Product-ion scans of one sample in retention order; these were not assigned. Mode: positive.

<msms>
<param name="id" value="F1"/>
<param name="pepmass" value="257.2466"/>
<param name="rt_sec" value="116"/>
<mz>167.077 169.051 173.008 180.092 185.985 214.949 228.908 231.103 239.156 257.249</mz>
<intensity>55 46 30 58 45 19 48 57 100 46</intensity>
</msms>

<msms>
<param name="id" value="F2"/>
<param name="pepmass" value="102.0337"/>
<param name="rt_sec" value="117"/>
<mz>79.016 84.957 85.062 88.024 89.038 97.026 100.032</mz>
<intensity>80 62 46 100 49 68 85</intensity>
</msms>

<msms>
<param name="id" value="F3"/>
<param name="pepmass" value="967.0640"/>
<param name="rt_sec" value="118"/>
<mz>207.080 321.922 498.747 511.970 679.004 681.249 766.011 771.380 922.002 923.006</mz>
<intensity>35 39 28 24 26 28 34 32 100 41</intensity>
</msms>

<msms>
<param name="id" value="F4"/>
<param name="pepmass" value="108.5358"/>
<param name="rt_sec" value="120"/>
<mz>97.336 97.514 98.511 98.793 99.533</mz>
<intensity>19 28 100 9 33</intensity>
</msms>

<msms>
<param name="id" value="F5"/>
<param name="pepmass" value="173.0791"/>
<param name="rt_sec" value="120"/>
<mz>109.105 114.092 143.996 173.078</mz>
<intensity>50 47 29 100</intensity>
</msms>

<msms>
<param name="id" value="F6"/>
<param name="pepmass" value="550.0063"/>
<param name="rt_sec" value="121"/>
<mz>133.969 163.939 165.930 300.088 314.941 466.997 498.525 526.987 527.490 538.517</mz>
<intensity>43 46 54 51 46 62 44 100 66 66</intensity>
</msms>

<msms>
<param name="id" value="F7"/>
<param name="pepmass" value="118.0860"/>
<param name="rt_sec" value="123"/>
<mz>87.724 118.085</mz>
<intensity>33 100</intensity>
</msms>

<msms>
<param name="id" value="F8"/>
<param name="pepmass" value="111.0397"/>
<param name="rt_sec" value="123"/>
<mz>88.022 98.939 99.010 100.016 106.037</mz>
<intensity>100 33 67 47 63</intensity>
</msms>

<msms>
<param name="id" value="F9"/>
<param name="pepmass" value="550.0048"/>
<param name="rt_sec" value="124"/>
<mz>115.958 133.971 151.981 228.899 345.861 395.486 414.273 507.988 526.987 527.995</mz>
<intensity>61 32 31 31 42 36 40 41 100 34</intensity>
</msms>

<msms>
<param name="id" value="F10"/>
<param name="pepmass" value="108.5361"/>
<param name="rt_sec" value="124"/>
<mz>87.005 89.510 90.947 98.331 98.512 99.010</mz>
<intensity>43 30 19 11 100 15</intensity>
</msms>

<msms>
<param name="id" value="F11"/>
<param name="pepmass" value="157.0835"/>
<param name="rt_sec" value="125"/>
<mz>95.047 136.027 140.980 157.081</mz>
<intensity>38 27 37 100</intensity>
</msms>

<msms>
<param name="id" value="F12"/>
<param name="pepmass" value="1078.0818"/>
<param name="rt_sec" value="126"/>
<mz>155.102 157.082 158.087 185.075 367.034 526.511 624.141 725.901 734.895 789.931</mz>
<intensity>16 100 14 12 9 13 11 8 12 8</intensity>
</msms>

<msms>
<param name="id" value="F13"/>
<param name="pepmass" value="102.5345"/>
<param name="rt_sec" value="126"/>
<mz>88.024 90.522 97.027 99.528</mz>
<intensity>100 51 38 71</intensity>
</msms>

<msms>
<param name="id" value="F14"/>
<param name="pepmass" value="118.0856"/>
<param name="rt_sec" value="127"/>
<mz>117.140 118.085 118.117 118.238 118.270</mz>
<intensity>20 100 31 13 11</intensity>
</msms>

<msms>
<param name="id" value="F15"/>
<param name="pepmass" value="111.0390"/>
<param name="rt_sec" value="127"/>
<mz>79.018 87.001 88.021 91.027 92.044 99.010 100.012</mz>
<intensity>54 41 100 58 46 63 51</intensity>
</msms>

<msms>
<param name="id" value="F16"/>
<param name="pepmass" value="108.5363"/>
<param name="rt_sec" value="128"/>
<mz>77.549 80.075 87.004 89.506 90.947 97.513 98.512</mz>
<intensity>14 13 25 22 18 16 100</intensity>
</msms>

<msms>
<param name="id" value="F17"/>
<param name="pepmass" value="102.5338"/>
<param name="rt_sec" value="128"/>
<mz>79.014 88.019 97.027 99.056 99.867 100.034</mz>
<intensity>62 89 83 100 13 68</intensity>
</msms>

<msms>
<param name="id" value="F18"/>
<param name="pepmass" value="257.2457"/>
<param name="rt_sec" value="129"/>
<mz>97.101 103.077 142.082 151.092 218.047 221.196 223.166 239.153 240.233 257.246</mz>
<intensity>100 56 50 60 50 38 70 66 53 73</intensity>
</msms>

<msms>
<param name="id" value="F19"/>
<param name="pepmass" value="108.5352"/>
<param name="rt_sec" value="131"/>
<mz>87.004 89.502 89.517 96.011 97.515 98.511</mz>
<intensity>48 22 8 35 38 100</intensity>
</msms>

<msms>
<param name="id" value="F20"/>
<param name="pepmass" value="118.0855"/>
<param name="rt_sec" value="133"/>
<mz>116.968 117.061 118.033 118.086</mz>
<intensity>17 16 18 100</intensity>
</msms>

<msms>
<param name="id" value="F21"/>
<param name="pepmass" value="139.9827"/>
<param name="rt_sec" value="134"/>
<mz>81.946 84.963 98.951 102.969 106.014 110.900 116.965 117.959 121.028 139.983</mz>
<intensity>33 29 22 59 33 13 35 17 26 100</intensity>
</msms>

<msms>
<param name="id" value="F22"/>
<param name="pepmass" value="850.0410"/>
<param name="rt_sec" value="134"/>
<mz>250.909 349.988 405.144 461.002 472.945 563.959 661.077 792.986 808.003 850.049</mz>
<intensity>30 30 30 42 29 33 31 35 100 74</intensity>
</msms>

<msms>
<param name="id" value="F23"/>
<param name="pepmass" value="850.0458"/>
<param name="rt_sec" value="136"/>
<mz>157.079 182.966 245.930 302.963 444.795 517.206 649.408 808.002 808.089 809.011</mz>
<intensity>33 27 30 27 31 31 23 100 27 23</intensity>
</msms>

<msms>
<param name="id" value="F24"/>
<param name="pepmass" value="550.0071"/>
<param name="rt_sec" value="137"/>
<mz>133.967 285.093 331.220 347.942 470.957 493.045 526.999 531.506 537.497 540.511</mz>
<intensity>83 40 47 54 57 41 100 50 45 44</intensity>
</msms>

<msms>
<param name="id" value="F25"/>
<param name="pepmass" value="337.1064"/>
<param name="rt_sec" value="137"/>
<mz>89.061 122.102 174.980 213.163 293.124 295.077 309.147 319.278 332.215 337.103</mz>
<intensity>39 29 36 28 51 29 33 43 33 100</intensity>
</msms>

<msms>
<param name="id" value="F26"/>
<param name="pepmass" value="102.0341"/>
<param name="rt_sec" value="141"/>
<mz>75.066 79.020 84.960 88.008 88.023 89.057 97.027</mz>
<intensity>20 27 22 27 100 5 83</intensity>
</msms>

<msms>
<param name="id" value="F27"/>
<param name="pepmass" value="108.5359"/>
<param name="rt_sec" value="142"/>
<mz>78.000 87.002 90.949 98.981</mz>
<intensity>94 100 92 83</intensity>
</msms>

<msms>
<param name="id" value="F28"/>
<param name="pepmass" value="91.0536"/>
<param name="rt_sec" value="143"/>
<mz>86.005 87.425 88.045 91.054</mz>
<intensity>6 10 4 100</intensity>
</msms>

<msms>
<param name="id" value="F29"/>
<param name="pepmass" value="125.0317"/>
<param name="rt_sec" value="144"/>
<mz>124.087 125.003 125.035</mz>
<intensity>52 100 75</intensity>
</msms>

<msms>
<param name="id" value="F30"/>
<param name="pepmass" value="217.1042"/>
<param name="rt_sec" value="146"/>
<mz>96.091 125.985 131.977 133.973 155.067 163.136 176.931 187.060 198.136 217.106</mz>
<intensity>41 41 29 11 12 39 16 41 20 100</intensity>
</msms>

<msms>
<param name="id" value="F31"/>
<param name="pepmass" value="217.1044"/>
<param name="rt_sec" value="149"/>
<mz>111.044 136.066 151.946 157.086 163.151 174.972 200.015 201.189 217.108</mz>
<intensity>33 30 27 36 38 29 34 26 100</intensity>
</msms>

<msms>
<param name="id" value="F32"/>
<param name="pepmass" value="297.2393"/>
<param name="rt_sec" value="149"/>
<mz>121.102 125.027 221.223 225.044 239.239 245.155 257.250 263.147 275.155 297.242</mz>
<intensity>31 31 29 30 28 47 35 36 43 100</intensity>
</msms>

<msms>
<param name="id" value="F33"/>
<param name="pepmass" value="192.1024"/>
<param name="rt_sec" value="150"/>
<mz>88.952 117.097 130.002 163.075 167.982 168.979 177.056 181.038 192.101</mz>
<intensity>22 20 20 36 43 32 26 27 100</intensity>
</msms>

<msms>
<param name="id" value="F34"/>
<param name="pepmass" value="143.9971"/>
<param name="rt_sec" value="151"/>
<mz>84.959 91.028 101.950 102.032 103.036 111.040 120.984 121.968 143.993</mz>
<intensity>74 90 100 59 53 69 62 66 92</intensity>
</msms>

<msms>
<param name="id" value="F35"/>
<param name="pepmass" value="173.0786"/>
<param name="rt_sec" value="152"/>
<mz>97.066 114.088 125.992 156.108 173.078</mz>
<intensity>23 50 42 43 100</intensity>
</msms>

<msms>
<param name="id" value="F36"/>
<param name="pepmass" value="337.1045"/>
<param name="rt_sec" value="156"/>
<mz>133.082 153.016 219.054 236.911 267.014 295.928 296.130 319.306 320.276 337.100</mz>
<intensity>25 32 38 25 27 20 17 24 23 100</intensity>
</msms>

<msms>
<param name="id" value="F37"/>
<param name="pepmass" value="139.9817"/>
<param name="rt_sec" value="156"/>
<mz>116.968 139.980</mz>
<intensity>24 100</intensity>
</msms>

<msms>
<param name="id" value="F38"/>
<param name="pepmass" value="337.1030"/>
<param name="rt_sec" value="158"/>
<mz>87.046 123.116 151.095 200.958 255.099 271.087 272.159 299.090 335.320 337.102</mz>
<intensity>31 23 31 25 20 24 22 24 23 100</intensity>
</msms>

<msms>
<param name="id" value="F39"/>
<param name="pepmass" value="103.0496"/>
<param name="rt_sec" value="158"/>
<mz>88.022 100.036</mz>
<intensity>47 100</intensity>
</msms>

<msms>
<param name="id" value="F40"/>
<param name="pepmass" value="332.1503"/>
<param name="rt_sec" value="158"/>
<mz>127.979 143.000 149.062 205.108 244.029 259.169 285.183 288.726 303.199 313.204</mz>
<intensity>51 35 100 40 47 41 34 37 41 34</intensity>
</msms>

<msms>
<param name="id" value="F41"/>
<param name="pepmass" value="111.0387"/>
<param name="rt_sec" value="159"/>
<mz>87.003 88.019 96.009 99.013 100.030 103.983</mz>
<intensity>65 65 36 100 44 15</intensity>
</msms>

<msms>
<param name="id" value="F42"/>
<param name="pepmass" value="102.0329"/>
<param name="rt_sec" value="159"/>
<mz>88.023 88.078 97.028</mz>
<intensity>39 7 100</intensity>
</msms>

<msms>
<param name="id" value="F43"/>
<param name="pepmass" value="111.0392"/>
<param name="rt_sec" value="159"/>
<mz>87.002 88.024 90.007 91.081 99.011 100.036 100.877</mz>
<intensity>54 47 57 13 100 61 18</intensity>
</msms>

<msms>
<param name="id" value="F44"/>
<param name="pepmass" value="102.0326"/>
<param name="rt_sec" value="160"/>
<mz>88.022 97.026 97.044 99.873 99.889 100.093</mz>
<intensity>82 100 27 15 28 19</intensity>
</msms>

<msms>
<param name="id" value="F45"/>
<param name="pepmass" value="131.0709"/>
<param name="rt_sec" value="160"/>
<mz>110.020 113.962 114.100 116.970</mz>
<intensity>100 98 78 91</intensity>
</msms>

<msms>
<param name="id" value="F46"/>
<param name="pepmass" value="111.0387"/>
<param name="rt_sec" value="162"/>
<mz>79.016 87.001 88.021 91.028 99.014</mz>
<intensity>55 56 46 40 100</intensity>
</msms>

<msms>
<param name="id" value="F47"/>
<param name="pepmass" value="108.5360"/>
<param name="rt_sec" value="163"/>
<mz>77.998 97.513 98.487 98.512 98.749 99.462</mz>
<intensity>41 52 40 100 21 22</intensity>
</msms>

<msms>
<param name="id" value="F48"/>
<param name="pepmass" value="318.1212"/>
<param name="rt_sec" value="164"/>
<mz>114.024 123.044 206.079 207.054 231.091 241.174 272.139 290.133 303.285 318.120</mz>
<intensity>61 58 40 40 44 43 46 42 43 100</intensity>
</msms>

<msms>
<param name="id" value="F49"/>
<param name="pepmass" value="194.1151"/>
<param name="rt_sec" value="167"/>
<mz>89.061 98.983 133.089 135.103 175.978 183.028 188.968 194.115</mz>
<intensity>61 61 100 38 54 40 94 93</intensity>
</msms>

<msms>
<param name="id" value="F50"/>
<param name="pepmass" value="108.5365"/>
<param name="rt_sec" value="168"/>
<mz>87.003 89.104 89.960 90.949 91.949</mz>
<intensity>100 13 53 59 63</intensity>
</msms>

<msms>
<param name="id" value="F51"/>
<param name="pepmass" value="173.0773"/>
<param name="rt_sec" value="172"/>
<mz>75.872 84.961 115.077 140.032 155.109 173.078</mz>
<intensity>32 25 37 60 48 100</intensity>
</msms>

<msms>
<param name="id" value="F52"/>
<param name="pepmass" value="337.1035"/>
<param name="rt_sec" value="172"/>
<mz>125.036 150.126 220.906 227.074 244.986 305.227 319.274 337.104</mz>
<intensity>42 38 37 30 32 27 21 100</intensity>
</msms>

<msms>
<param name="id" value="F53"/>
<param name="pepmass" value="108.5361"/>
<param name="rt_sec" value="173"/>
<mz>89.510 96.008 97.513 98.512 99.004 100.233</mz>
<intensity>5 18 7 100 30 18</intensity>
</msms>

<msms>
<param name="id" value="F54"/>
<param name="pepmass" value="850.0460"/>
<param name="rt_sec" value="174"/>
<mz>115.032 167.944 297.935 485.258 584.065 644.876 676.004 789.361 808.001 809.004</mz>
<intensity>30 29 36 34 40 29 31 35 100 33</intensity>
</msms>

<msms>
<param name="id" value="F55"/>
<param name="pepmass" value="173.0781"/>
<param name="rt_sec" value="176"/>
<mz>87.043 101.950 133.971 148.978 150.014 170.154 173.078</mz>
<intensity>100 25 23 32 22 23 48</intensity>
</msms>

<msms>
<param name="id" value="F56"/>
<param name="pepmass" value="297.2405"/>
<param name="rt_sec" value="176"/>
<mz>97.066 164.920 202.969 204.994 257.256 275.253 276.247 279.189 297.242</mz>
<intensity>51 44 37 38 14 25 40 44 100</intensity>
</msms>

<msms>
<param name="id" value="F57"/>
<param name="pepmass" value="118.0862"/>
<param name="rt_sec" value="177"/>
<mz>99.042 113.965 118.086</mz>
<intensity>39 42 100</intensity>
</msms>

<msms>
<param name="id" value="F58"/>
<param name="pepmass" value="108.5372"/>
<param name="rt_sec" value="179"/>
<mz>87.003 98.022 98.911</mz>
<intensity>100 76 22</intensity>
</msms>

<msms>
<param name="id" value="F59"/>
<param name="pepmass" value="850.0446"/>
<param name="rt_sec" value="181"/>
<mz>299.940 315.947 355.911 422.099 635.420 700.977 707.175 745.696 808.000 850.049</mz>
<intensity>31 31 28 30 45 28 26 27 100 37</intensity>
</msms>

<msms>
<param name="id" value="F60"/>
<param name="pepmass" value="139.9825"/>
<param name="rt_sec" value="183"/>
<mz>80.947 98.026 102.968 116.966 139.983</mz>
<intensity>77 56 60 38 100</intensity>
</msms>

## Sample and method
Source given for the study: Homo sapiens
Acquired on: maXis
Method: UPLC-Q-TOF maXis positive mode
Material: personal beauty product
Data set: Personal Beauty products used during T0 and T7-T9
